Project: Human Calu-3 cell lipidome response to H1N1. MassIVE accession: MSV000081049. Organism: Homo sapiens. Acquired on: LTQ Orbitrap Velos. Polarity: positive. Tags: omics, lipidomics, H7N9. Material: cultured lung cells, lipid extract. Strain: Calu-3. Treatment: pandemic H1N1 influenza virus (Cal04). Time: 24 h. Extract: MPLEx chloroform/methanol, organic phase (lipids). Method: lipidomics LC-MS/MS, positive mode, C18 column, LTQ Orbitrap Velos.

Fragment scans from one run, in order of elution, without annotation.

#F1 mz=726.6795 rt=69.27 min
|m/z (Th)|relative abundance|
|---:|---:|
|197.089|517|
|197.976|200|
|363.401|173|
|364.247|952|
|365.266|243|
|390.281|127|
|453.450|271|
|455.501|248|
|528.469|172|
|644.514|161|
|667.628|640|
|668.825|147|
|681.529|240|
|683.483|134|
|684.559|134|
|707.983|364|
|708.719|1000|
|709.580|792|

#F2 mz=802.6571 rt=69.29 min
|m/z (Th)|relative abundance|
|---:|---:|
|184.074|997|
|324.661|124|
|369.669|145|
|382.358|121|
|472.457|193|
|523.398|265|
|546.015|591|
|546.819|377|
|573.608|339|
|574.664|421|
|600.794|134|
|602.640|166|
|656.691|158|
|658.781|346|
|733.568|226|
|745.473|161|
|756.933|136|
|784.827|1000|

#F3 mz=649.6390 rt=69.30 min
|m/z (Th)|relative abundance|
|---:|---:|
|95.084|851|
|97.100|524|
|99.115|289|
|109.100|505|
|111.115|253|
|113.131|176|
|123.115|304|
|125.131|83|
|127.147|134|
|137.130|173|
|141.162|117|
|151.146|91|
|184.069|57|
|239.233|623|
|257.243|207|
|297.275|457|
|531.740|62|
|649.640|1000|

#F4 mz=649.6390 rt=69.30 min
|m/z (Th)|relative abundance|
|---:|---:|
|127.155|243|
|141.126|380|
|155.180|384|
|169.167|436|
|211.270|551|
|221.230|58|
|239.229|679|
|253.259|489|
|257.291|163|
|266.779|64|
|297.235|1000|
|351.433|65|
|376.303|64|
|381.442|59|
|411.437|57|
|539.622|48|
|631.739|326|
|632.554|65|

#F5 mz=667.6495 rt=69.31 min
|m/z (Th)|relative abundance|
|---:|---:|
|95.085|300|
|108.938|176|
|109.100|314|
|123.908|187|
|167.006|172|
|215.184|176|
|311.289|1000|
|312.294|848|
|329.253|175|
|384.418|228|
|443.023|193|
|545.644|169|
|555.142|188|
|650.186|180|

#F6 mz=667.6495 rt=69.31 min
|m/z (Th)|relative abundance|
|---:|---:|
|203.193|229|
|231.214|185|
|245.214|211|
|271.242|281|
|283.266|359|
|311.326|688|
|312.352|406|
|313.331|404|
|447.508|186|
|489.562|217|
|543.542|440|
|557.621|285|
|571.603|274|
|585.675|567|
|611.651|296|
|625.562|297|
|649.664|1000|
|650.630|271|

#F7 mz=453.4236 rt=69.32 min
|m/z (Th)|relative abundance|
|---:|---:|
|95.084|511|
|97.100|304|
|109.100|291|
|111.115|100|
|114.149|63|
|123.115|131|
|127.110|215|
|137.130|64|
|152.819|49|
|155.141|255|
|197.078|295|
|223.194|57|
|251.139|53|
|299.320|51|
|327.075|151|
|350.873|59|
|368.879|72|
|453.425|1000|

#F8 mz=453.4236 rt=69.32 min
|m/z (Th)|relative abundance|
|---:|---:|
|99.053|99|
|109.075|125|
|123.079|262|
|137.148|390|
|141.081|230|
|155.154|704|
|160.175|108|
|169.187|409|
|191.108|111|
|192.062|177|
|197.236|346|
|213.192|134|
|225.222|345|
|263.164|231|
|309.352|127|
|353.692|105|
|397.480|1000|
|407.258|96|

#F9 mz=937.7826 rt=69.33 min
|m/z (Th)|relative abundance|
|---:|---:|
|123.080|25|
|134.827|23|
|146.979|25|
|184.070|120|
|239.224|29|
|300.003|24|
|305.683|29|
|366.039|25|
|439.527|26|
|582.516|32|
|633.539|50|
|639.371|43|
|681.526|33|
|726.698|25|
|793.589|66|
|800.534|25|
|922.816|25|
|937.772|1000|

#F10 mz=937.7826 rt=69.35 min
|m/z (Th)|relative abundance|
|---:|---:|
|206.173|183|
|311.266|458|
|313.308|289|
|321.334|230|
|617.934|191|
|633.674|744|
|653.312|281|
|680.711|177|
|685.289|391|
|849.166|452|
|852.925|676|
|853.712|550|
|878.522|529|
|892.239|195|
|909.762|382|
|918.768|463|
|919.933|1000|
|920.762|313|

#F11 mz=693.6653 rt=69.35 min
|m/z (Th)|relative abundance|
|---:|---:|
|95.084|60|
|97.100|114|
|109.100|40|
|111.115|72|
|123.115|27|
|124.999|22|
|125.131|22|
|184.070|1000|
|185.074|123|
|239.233|20|
|313.269|82|
|339.285|32|
|693.676|82|

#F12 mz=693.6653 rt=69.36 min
|m/z (Th)|relative abundance|
|---:|---:|
|184.036|72|
|313.222|160|
|339.310|158|
|675.663|1000|
|676.536|86|

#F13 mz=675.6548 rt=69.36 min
|m/z (Th)|relative abundance|
|---:|---:|
|95.084|489|
|97.100|1000|
|99.116|131|
|109.100|434|
|111.115|630|
|113.131|106|
|121.100|187|
|123.115|220|
|125.131|154|
|135.115|190|
|137.131|77|
|149.131|116|
|184.071|90|
|247.238|110|
|265.249|309|
|323.291|120|
|592.630|85|
|675.648|625|

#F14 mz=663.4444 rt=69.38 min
|m/z (Th)|relative abundance|
|---:|---:|
|551.363|149|
|607.403|1000|

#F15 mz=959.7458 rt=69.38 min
|m/z (Th)|relative abundance|
|---:|---:|
|95.084|40|
|97.100|39|
|109.100|27|
|121.100|36|
|184.070|123|
|309.274|1000|
|310.278|389|
|311.290|600|
|312.293|280|
|330.957|43|
|390.030|56|
|951.535|22|

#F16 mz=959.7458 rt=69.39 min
|m/z (Th)|relative abundance|
|---:|---:|
|309.261|1000|
|310.319|177|
|311.260|630|
|312.225|95|
|574.475|52|
|575.620|28|
|649.663|26|
|650.703|126|
|651.870|28|
|673.620|67|
|674.706|40|
|677.737|23|
|871.794|24|
|899.713|24|
|940.983|73|
|942.066|35|
|942.871|59|

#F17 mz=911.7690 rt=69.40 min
|m/z (Th)|relative abundance|
|---:|---:|
|95.084|52|
|95.891|29|
|124.031|33|
|184.070|1000|
|185.074|81|
|188.852|31|
|283.260|136|
|284.262|223|
|285.265|96|
|311.288|52|
|312.293|144|
|313.297|71|
|365.044|37|
|390.026|60|
|414.450|29|
|453.256|36|
|504.338|35|
|911.777|741|

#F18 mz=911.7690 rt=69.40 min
|m/z (Th)|relative abundance|
|---:|---:|
|390.124|256|
|492.678|292|
|555.679|244|
|581.637|274|
|611.532|344|
|619.415|297|
|627.373|650|
|628.839|263|
|631.856|279|
|691.921|370|
|826.780|490|
|845.861|282|
|852.903|554|
|853.537|285|
|873.095|383|
|875.776|335|
|892.960|704|
|893.737|1000|

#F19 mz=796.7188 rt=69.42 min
|m/z (Th)|relative abundance|
|---:|---:|
|95.084|186|
|109.100|143|
|123.115|84|
|184.070|1000|
|211.203|87|
|495.434|115|
|496.435|421|
|497.439|352|
|521.446|125|
|522.452|290|
|523.454|357|
|524.471|111|
|525.470|111|
|549.481|113|
|550.481|409|
|551.485|482|
|578.515|169|
|579.515|293|

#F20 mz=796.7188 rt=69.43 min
|m/z (Th)|relative abundance|
|---:|---:|
|183.985|32|
|468.486|26|
|495.435|322|
|496.474|797|
|497.456|736|
|521.485|108|
|522.492|440|
|523.473|635|
|524.480|271|
|525.501|307|
|549.501|184|
|550.517|783|
|551.499|1000|
|577.555|121|
|578.554|364|
|579.556|566|
|737.569|191|
|779.722|433|

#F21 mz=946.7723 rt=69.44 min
|m/z (Th)|relative abundance|
|---:|---:|
|293.229|29|
|311.218|44|
|339.268|24|
|599.623|55|
|601.588|1000|
|603.559|32|
|625.580|64|
|647.550|168|
|649.570|128|
|911.895|36|
|929.792|411|

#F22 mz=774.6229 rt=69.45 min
|m/z (Th)|relative abundance|
|---:|---:|
|184.031|1000|
|185.029|23|
|495.484|25|
|496.460|49|
|517.462|231|
|518.487|409|
|523.634|27|
|524.531|70|
|545.515|245|
|546.511|434|
|551.659|24|
|573.545|89|
|574.640|214|
|602.583|33|
|731.597|23|

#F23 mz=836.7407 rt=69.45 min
|m/z (Th)|relative abundance|
|---:|---:|
|476.491|166|
|537.700|167|
|555.520|184|
|557.505|194|
|563.629|248|
|569.621|207|
|577.778|171|
|581.532|557|
|583.604|289|
|595.478|171|
|597.548|173|
|609.614|191|
|653.747|169|
|776.917|190|
|777.762|1000|
|793.820|295|
|818.832|371|
|819.803|383|

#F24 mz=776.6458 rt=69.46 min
|m/z (Th)|relative abundance|
|---:|---:|
|184.057|1000|
|185.089|104|
|420.656|34|
|494.792|72|
|518.759|102|
|519.559|47|
|520.699|201|
|546.499|93|
|552.772|43|
|575.452|75|
|576.829|70|
|605.705|39|
|690.459|53|
|717.519|37|
|733.152|62|
|742.026|81|
|758.503|115|
|768.485|71|

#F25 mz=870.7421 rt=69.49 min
|m/z (Th)|relative abundance|
|---:|---:|
|184.052|26|
|287.241|36|
|313.276|39|
|523.502|132|
|547.584|37|
|549.519|699|
|551.587|42|
|571.479|139|
|573.540|67|
|575.553|109|
|577.720|36|
|597.515|197|
|599.523|87|
|601.561|95|
|603.572|34|
|625.543|189|
|835.765|76|
|853.761|1000|

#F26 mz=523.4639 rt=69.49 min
|m/z (Th)|relative abundance|
|---:|---:|
|95.084|921|
|96.088|37|
|97.100|290|
|109.100|632|
|110.103|33|
|111.115|161|
|121.099|40|
|123.115|344|
|125.131|30|
|135.115|34|
|137.131|174|
|151.146|53|
|165.161|31|
|193.192|40|
|211.202|232|
|221.223|30|
|239.233|153|
|523.464|1000|

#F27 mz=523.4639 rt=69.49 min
|m/z (Th)|relative abundance|
|---:|---:|
|109.015|130|
|111.145|45|
|123.040|161|
|125.107|33|
|137.091|165|
|151.134|91|
|165.102|56|
|183.122|37|
|184.071|31|
|193.111|88|
|211.130|1000|
|221.185|100|
|237.173|33|
|239.193|900|
|265.206|59|
|266.306|114|
|267.213|80|
|295.207|46|

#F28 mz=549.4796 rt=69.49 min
|m/z (Th)|relative abundance|
|---:|---:|
|93.069|53|
|95.084|497|
|97.100|229|
|107.084|55|
|109.100|322|
|111.115|122|
|121.100|193|
|123.115|202|
|135.115|192|
|137.131|115|
|149.130|92|
|151.146|47|
|211.202|119|
|237.218|74|
|239.233|47|
|247.239|58|
|265.249|126|
|549.480|1000|

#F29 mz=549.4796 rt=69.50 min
|m/z (Th)|relative abundance|
|---:|---:|
|121.043|65|
|123.129|118|
|135.041|139|
|137.059|107|
|149.052|104|
|151.089|71|
|163.114|55|
|193.149|66|
|211.138|523|
|219.222|90|
|237.220|440|
|239.165|268|
|247.288|212|
|265.224|1000|
|285.246|160|
|293.237|102|
|313.265|185|
|321.257|246|

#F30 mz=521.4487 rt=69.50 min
|m/z (Th)|relative abundance|
|---:|---:|
|95.084|243|
|97.100|94|
|107.084|22|
|109.100|205|
|111.115|55|
|121.100|90|
|123.115|97|
|135.115|91|
|137.131|43|
|149.130|46|
|165.161|29|
|183.172|100|
|211.202|56|
|219.208|31|
|237.218|58|
|247.239|30|
|265.249|85|
|521.448|1000|

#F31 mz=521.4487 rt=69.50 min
|m/z (Th)|relative abundance|
|---:|---:|
|109.033|105|
|121.080|105|
|123.053|88|
|135.055|150|
|137.108|72|
|149.176|106|
|165.205|60|
|183.121|339|
|211.165|336|
|219.164|107|
|237.201|491|
|247.220|193|
|257.219|119|
|265.234|1000|
|285.267|153|
|293.264|110|
|321.372|215|
|447.508|155|

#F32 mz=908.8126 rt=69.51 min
|m/z (Th)|relative abundance|
|---:|---:|
|95.084|39|
|124.998|26|
|184.071|921|
|185.074|133|
|186.075|42|
|255.228|94|
|283.259|1000|
|284.262|48|
|311.290|694|
|312.294|34|
|563.495|32|

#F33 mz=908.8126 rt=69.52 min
|m/z (Th)|relative abundance|
|---:|---:|
|255.312|116|
|283.230|901|
|284.195|399|
|311.319|1000|
|313.204|200|
|575.613|68|
|589.396|77|
|625.853|360|
|626.645|114|
|627.908|157|
|692.297|100|
|711.778|124|
|723.547|66|
|725.667|82|
|849.679|95|
|850.725|116|
|886.460|95|
|891.763|112|

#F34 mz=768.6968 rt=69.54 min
|m/z (Th)|relative abundance|
|---:|---:|
|183.952|33|
|281.243|43|
|467.452|297|
|495.512|1000|
|523.581|637|
|551.589|412|
|579.451|178|
|645.723|62|
|709.629|55|

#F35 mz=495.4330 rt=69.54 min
|m/z (Th)|relative abundance|
|---:|---:|
|95.084|561|
|97.100|130|
|109.100|441|
|111.115|73|
|123.115|200|
|125.131|15|
|137.130|79|
|151.146|24|
|155.141|26|
|165.161|52|
|183.171|181|
|193.192|17|
|211.202|129|
|221.223|19|
|239.233|79|
|383.135|22|
|439.198|41|
|495.433|1000|

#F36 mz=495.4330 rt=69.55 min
|m/z (Th)|relative abundance|
|---:|---:|
|109.073|371|
|111.058|68|
|123.119|222|
|125.124|36|
|137.070|133|
|155.187|91|
|165.115|75|
|183.115|904|
|183.804|28|
|193.169|64|
|211.163|946|
|221.249|102|
|229.217|33|
|239.187|1000|
|295.325|30|
|439.221|213|

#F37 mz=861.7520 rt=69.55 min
|m/z (Th)|relative abundance|
|---:|---:|
|543.486|181|
|571.529|297|
|574.752|175|
|575.529|254|
|576.302|234|
|581.520|393|
|583.411|574|
|585.559|285|
|587.605|175|
|593.500|438|
|605.578|360|
|606.561|1000|
|607.713|371|
|609.885|212|
|623.702|243|
|635.557|288|
|803.633|406|
|845.886|334|

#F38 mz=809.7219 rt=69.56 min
|m/z (Th)|relative abundance|
|---:|---:|
|229.182|278|
|297.041|132|
|369.369|333|
|479.387|1000|
|489.324|150|
|497.732|411|
|515.669|144|
|525.436|608|
|549.610|131|
|553.363|265|
|563.407|137|
|567.643|191|
|569.685|424|
|685.667|162|
|735.636|238|
|750.547|623|
|784.778|157|
|791.767|737|

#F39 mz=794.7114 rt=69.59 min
|m/z (Th)|relative abundance|
|---:|---:|
|467.524|61|
|493.438|117|
|495.483|1000|
|521.500|795|
|522.398|24|
|523.514|680|
|549.554|774|
|551.569|46|
|577.553|738|
|605.665|99|
|777.727|269|

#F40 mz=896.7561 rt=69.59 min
|m/z (Th)|relative abundance|
|---:|---:|
|287.219|22|
|313.352|34|
|547.561|20|
|549.527|259|
|573.643|26|
|575.571|590|
|577.659|77|
|597.634|188|
|599.578|85|
|601.591|62|
|603.641|22|
|623.548|130|
|625.559|179|
|651.584|107|
|861.923|53|
|879.809|1000|

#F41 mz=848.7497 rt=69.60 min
|m/z (Th)|relative abundance|
|---:|---:|
|95.084|280|
|97.100|127|
|109.100|132|
|121.099|153|
|123.115|113|
|135.115|146|
|184.070|1000|
|237.218|107|
|265.249|96|
|547.460|119|
|548.468|439|
|549.469|570|
|551.486|172|
|575.489|232|
|576.499|380|
|577.500|580|
|579.509|75|
|603.512|91|

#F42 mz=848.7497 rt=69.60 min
|m/z (Th)|relative abundance|
|---:|---:|
|538.607|62|
|547.513|212|
|548.508|634|
|549.512|768|
|550.512|147|
|551.508|164|
|574.540|42|
|575.515|336|
|576.536|727|
|577.537|1000|
|578.545|90|
|579.581|87|
|602.612|123|
|603.637|251|
|604.564|71|
|605.609|118|
|813.776|69|
|831.733|864|

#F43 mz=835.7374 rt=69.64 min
|m/z (Th)|relative abundance|
|---:|---:|
|195.204|256|
|258.935|340|
|261.162|138|
|311.282|126|
|377.131|130|
|523.756|419|
|537.586|1000|
|564.469|398|
|579.559|807|
|583.839|169|
|607.485|157|
|609.427|272|
|611.504|210|
|651.432|450|
|719.716|297|
|722.828|127|
|800.860|121|
|817.916|350|

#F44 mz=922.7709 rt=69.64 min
|m/z (Th)|relative abundance|
|---:|---:|
|311.187|21|
|313.277|34|
|339.292|29|
|573.572|31|
|575.520|251|
|577.694|22|
|599.596|54|
|601.556|328|
|603.566|58|
|623.533|242|
|625.567|133|
|627.556|29|
|649.642|79|
|651.601|151|
|887.823|63|
|905.814|1000|

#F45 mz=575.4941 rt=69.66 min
|m/z (Th)|relative abundance|
|---:|---:|
|91.053|64|
|93.069|290|
|95.084|1000|
|97.064|44|
|97.100|357|
|107.084|250|
|109.100|554|
|111.079|58|
|111.115|107|
|121.100|527|
|123.115|260|
|133.099|50|
|135.115|440|
|137.131|122|
|139.110|61|
|149.130|184|
|151.146|49|
|163.146|79|

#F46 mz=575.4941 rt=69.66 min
|m/z (Th)|relative abundance|
|---:|---:|
|121.073|96|
|135.067|194|
|149.098|151|
|163.121|122|
|219.195|203|
|237.200|634|
|239.182|252|
|245.212|253|
|247.222|173|
|263.224|498|
|265.242|818|
|293.231|100|
|311.251|244|
|313.283|412|
|319.274|1000|
|321.309|192|
|339.284|642|
|501.524|382|

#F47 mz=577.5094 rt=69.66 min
|m/z (Th)|relative abundance|
|---:|---:|
|93.069|85|
|95.084|642|
|97.100|282|
|107.084|85|
|109.100|433|
|111.115|133|
|121.100|287|
|123.115|227|
|135.115|263|
|137.131|118|
|149.130|131|
|151.146|62|
|163.146|56|
|165.161|57|
|239.233|120|
|247.239|85|
|265.249|190|
|577.509|1000|

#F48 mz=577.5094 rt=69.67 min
|m/z (Th)|relative abundance|
|---:|---:|
|121.038|56|
|123.131|48|
|135.126|91|
|149.022|79|
|151.120|46|
|221.243|45|
|237.256|133|
|238.254|87|
|239.190|415|
|247.187|223|
|265.186|1000|
|266.281|291|
|313.300|234|
|320.346|73|
|321.247|260|
|322.226|70|
|339.301|54|
|502.534|79|

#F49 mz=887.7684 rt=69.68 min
|m/z (Th)|relative abundance|
|---:|---:|
|184.070|1000|
|185.074|75|
|188.816|45|
|272.744|45|
|311.901|39|
|378.792|45|
|495.266|47|
|603.485|41|
|605.475|48|
|833.488|51|

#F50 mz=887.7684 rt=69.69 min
|m/z (Th)|relative abundance|
|---:|---:|
|184.044|401|
|313.089|353|
|323.247|311|
|351.208|342|
|559.489|403|
|583.760|333|
|588.872|327|
|608.208|479|
|609.568|462|
|611.512|911|
|623.503|527|
|627.430|518|
|631.651|324|
|632.707|388|
|633.635|1000|
|634.582|361|
|635.574|819|
|830.145|504|

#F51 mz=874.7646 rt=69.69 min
|m/z (Th)|relative abundance|
|---:|---:|
|95.084|213|
|97.100|80|
|109.100|156|
|121.100|137|
|123.115|96|
|135.115|121|
|184.071|1000|
|185.074|193|
|237.218|70|
|265.249|83|
|573.480|89|
|574.482|308|
|575.489|502|
|576.498|273|
|577.502|316|
|601.510|114|
|602.513|276|
|603.517|372|

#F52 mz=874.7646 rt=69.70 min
|m/z (Th)|relative abundance|
|---:|---:|
|537.627|31|
|538.639|50|
|549.544|28|
|551.615|39|
|573.495|116|
|574.549|422|
|575.537|680|
|576.542|261|
|577.554|362|
|601.619|178|
|602.550|358|
|603.563|552|
|604.583|74|
|605.566|80|
|619.506|43|
|839.740|118|
|857.058|52|
|857.787|1000|

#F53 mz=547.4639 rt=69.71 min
|m/z (Th)|relative abundance|
|---:|---:|
|93.069|27|
|95.084|175|
|97.100|62|
|107.084|29|
|109.100|122|
|111.115|40|
|121.100|94|
|123.115|93|
|135.115|86|
|137.131|60|
|149.130|46|
|163.146|26|
|211.202|70|
|219.207|32|
|237.218|59|
|245.223|25|
|263.233|79|
|547.464|1000|

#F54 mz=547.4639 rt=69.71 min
|m/z (Th)|relative abundance|
|---:|---:|
|135.002|65|
|149.133|44|
|163.060|45|
|175.082|32|
|209.191|35|
|211.117|88|
|219.214|45|
|237.115|182|
|245.228|93|
|263.174|214|
|265.175|60|
|285.192|162|
|301.169|41|
|311.195|162|
|319.243|397|
|339.243|65|
|473.438|87|
|547.466|1000|

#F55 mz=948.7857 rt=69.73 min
|m/z (Th)|relative abundance|
|---:|---:|
|311.352|49|
|313.330|32|
|599.559|56|
|601.645|344|
|602.652|23|
|603.648|93|
|619.742|27|
|625.587|33|
|627.623|46|
|639.807|25|
|649.594|357|
|651.627|274|
|653.556|32|
|888.769|30|
|889.967|22|
|913.891|55|
|931.821|1000|

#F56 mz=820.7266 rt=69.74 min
|m/z (Th)|relative abundance|
|---:|---:|
|95.084|421|
|97.100|102|
|109.100|265|
|121.100|225|
|123.115|200|
|135.115|153|
|137.131|99|
|211.203|144|
|237.218|151|
|239.233|141|
|263.233|131|
|521.449|684|
|523.465|944|
|547.463|1000|
|549.479|777|
|575.495|964|
|577.510|164|
|603.525|160|

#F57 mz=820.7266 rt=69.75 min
|m/z (Th)|relative abundance|
|---:|---:|
|263.284|20|
|493.503|38|
|495.563|49|
|519.498|64|
|521.500|649|
|523.493|1000|
|547.526|778|
|549.535|984|
|550.552|20|
|551.623|35|
|575.547|971|
|577.586|223|
|603.670|206|
|631.723|30|
|785.810|38|
|803.793|284|

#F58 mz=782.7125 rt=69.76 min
|m/z (Th)|relative abundance|
|---:|---:|
|438.366|41|
|495.592|141|
|509.542|1000|
|523.572|635|
|537.534|561|
|551.528|155|
|552.217|23|
|565.729|215|
|571.999|24|
|599.579|54|
|600.729|56|
|602.689|43|
|620.884|32|
|723.752|138|
|724.659|128|
|737.682|25|
|746.676|41|
|764.917|153|

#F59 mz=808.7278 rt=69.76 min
|m/z (Th)|relative abundance|
|---:|---:|
|183.995|135|
|220.108|245|
|279.073|249|
|305.011|181|
|524.678|233|
|535.669|251|
|537.623|194|
|555.132|123|
|563.969|123|
|584.602|180|
|606.487|238|
|679.903|149|
|697.429|422|
|712.860|327|
|749.937|347|
|766.103|131|
|790.793|1000|
|806.607|171|

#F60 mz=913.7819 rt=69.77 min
|m/z (Th)|relative abundance|
|---:|---:|
|95.084|84|
|97.099|32|
|109.100|57|
|123.115|43|
|137.128|32|
|184.070|507|
|205.863|27|
|208.774|26|
|322.735|30|
|345.316|26|
|398.765|27|
|633.532|79|
|657.536|47|
|706.929|29|
|742.490|35|
|873.452|26|
|902.367|32|
|913.776|1000|

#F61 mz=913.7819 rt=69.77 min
|m/z (Th)|relative abundance|
|---:|---:|
|511.522|327|
|563.638|560|
|575.595|267|
|577.715|273|
|585.580|371|
|603.672|545|
|631.638|361|
|633.661|567|
|634.577|342|
|645.567|386|
|657.602|1000|
|658.637|365|
|771.731|248|
|816.735|300|
|879.785|257|
|895.829|622|
|896.945|395|
|912.277|525|

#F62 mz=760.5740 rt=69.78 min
|m/z (Th)|relative abundance|
|---:|---:|
|184.082|720|
|318.257|170|
|321.028|175|
|352.943|163|
|426.475|160|
|469.703|201|
|500.401|166|
|520.558|256|
|531.492|436|
|532.759|272|
|551.080|280|
|565.365|349|
|579.361|527|
|616.643|289|
|620.519|230|
|635.658|283|
|636.701|383|
|742.563|1000|

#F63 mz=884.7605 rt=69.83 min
|m/z (Th)|relative abundance|
|---:|---:|
|549.676|84|
|561.615|83|
|563.570|426|
|573.725|151|
|575.541|135|
|585.650|211|
|587.650|156|
|589.650|110|
|599.623|195|
|601.618|172|
|602.604|204|
|603.573|140|
|611.651|99|
|625.633|86|
|627.607|84|
|865.906|94|
|867.022|257|
|867.857|1000|

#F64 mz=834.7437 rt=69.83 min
|m/z (Th)|relative abundance|
|---:|---:|
|95.084|248|
|97.100|117|
|109.100|183|
|121.099|99|
|123.115|127|
|184.070|458|
|185.074|133|
|186.075|119|
|237.217|97|
|265.248|154|
|535.464|1000|
|537.480|98|
|547.463|108|
|549.480|116|
|563.494|558|
|575.495|444|
|589.509|139|
|603.525|177|

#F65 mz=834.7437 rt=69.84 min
|m/z (Th)|relative abundance|
|---:|---:|
|270.952|250|
|302.768|284|
|352.327|323|
|353.028|228|
|510.172|583|
|528.818|386|
|548.469|293|
|567.379|723|
|578.558|736|
|581.313|650|
|582.304|447|
|608.574|1000|
|632.464|597|
|663.272|316|
|753.055|274|
|802.561|485|
|816.578|483|
|817.699|318|

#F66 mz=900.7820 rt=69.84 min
|m/z (Th)|relative abundance|
|---:|---:|
|95.084|87|
|97.100|29|
|109.100|51|
|121.099|43|
|123.115|45|
|124.998|26|
|135.115|43|
|137.130|28|
|184.070|1000|
|185.074|173|
|186.075|58|
|264.237|40|
|265.250|30|
|599.491|32|
|600.497|87|
|601.503|160|
|602.513|147|
|603.517|183|

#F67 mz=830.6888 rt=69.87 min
|m/z (Th)|relative abundance|
|---:|---:|
|184.127|1000|
|185.115|49|
|500.459|59|
|518.364|83|
|528.422|106|
|546.620|80|
|566.816|88|
|573.812|324|
|574.551|385|
|576.704|143|
|577.595|73|
|601.660|180|
|602.643|466|
|605.751|46|
|630.808|102|
|647.653|56|
|802.899|52|
|812.863|309|

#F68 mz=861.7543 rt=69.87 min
|m/z (Th)|relative abundance|
|---:|---:|
|95.084|308|
|97.100|125|
|109.100|221|
|135.116|124|
|137.130|119|
|184.070|1000|
|185.074|149|
|186.075|155|
|265.248|92|
|339.281|92|
|561.480|186|
|562.482|356|
|563.496|145|
|564.497|389|
|575.498|140|
|576.504|124|
|590.509|174|
|602.513|290|

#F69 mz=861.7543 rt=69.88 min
|m/z (Th)|relative abundance|
|---:|---:|
|313.361|77|
|509.593|95|
|523.529|1000|
|533.665|112|
|537.635|695|
|549.595|871|
|551.707|82|
|561.633|166|
|562.642|157|
|563.657|190|
|564.639|72|
|577.581|206|
|587.758|231|
|602.653|108|
|605.609|190|
|651.498|70|
|843.974|210|
|844.829|293|

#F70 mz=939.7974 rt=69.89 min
|m/z (Th)|relative abundance|
|---:|---:|
|95.085|65|
|184.070|254|
|229.786|42|
|243.077|38|
|291.227|406|
|347.252|54|
|370.868|43|
|376.811|42|
|683.532|74|
|686.880|46|
|743.381|44|
|872.755|46|
|877.694|83|
|921.790|40|
|921.920|39|
|939.795|1000|

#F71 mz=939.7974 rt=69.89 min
|m/z (Th)|relative abundance|
|---:|---:|
|291.359|219|
|347.314|284|
|575.386|240|
|601.480|259|
|611.628|339|
|627.539|203|
|629.694|242|
|631.588|816|
|633.650|519|
|655.518|631|
|658.538|198|
|683.637|666|
|684.742|258|
|687.283|226|
|879.841|205|
|882.850|252|
|921.783|1000|
|922.572|288|

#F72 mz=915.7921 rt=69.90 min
|m/z (Th)|relative abundance|
|---:|---:|
|95.072|43|
|95.084|109|
|96.960|43|
|109.099|48|
|184.070|1000|
|263.149|45|
|327.141|44|
|351.912|44|
|368.117|48|
|475.081|47|
|559.453|52|
|564.665|43|
|575.467|66|
|581.843|43|
|877.706|82|
|900.218|47|
|915.786|444|

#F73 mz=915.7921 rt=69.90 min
|m/z (Th)|relative abundance|
|---:|---:|
|585.530|105|
|591.583|104|
|609.704|145|
|611.547|272|
|621.625|110|
|633.571|673|
|635.529|277|
|647.558|210|
|659.812|316|
|660.617|144|
|673.656|191|
|855.711|643|
|856.767|126|
|880.936|121|
|883.616|109|
|896.770|188|
|897.934|648|
|898.805|1000|

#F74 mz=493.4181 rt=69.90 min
|m/z (Th)|relative abundance|
|---:|---:|
|93.069|126|
|95.084|1000|
|97.100|319|
|107.084|114|
|109.100|478|
|111.115|177|
|121.099|456|
|123.115|197|
|127.110|62|
|135.115|401|
|137.130|281|
|149.130|177|
|155.141|480|
|163.146|78|
|165.161|59|
|247.238|98|
|265.249|204|
|493.418|853|
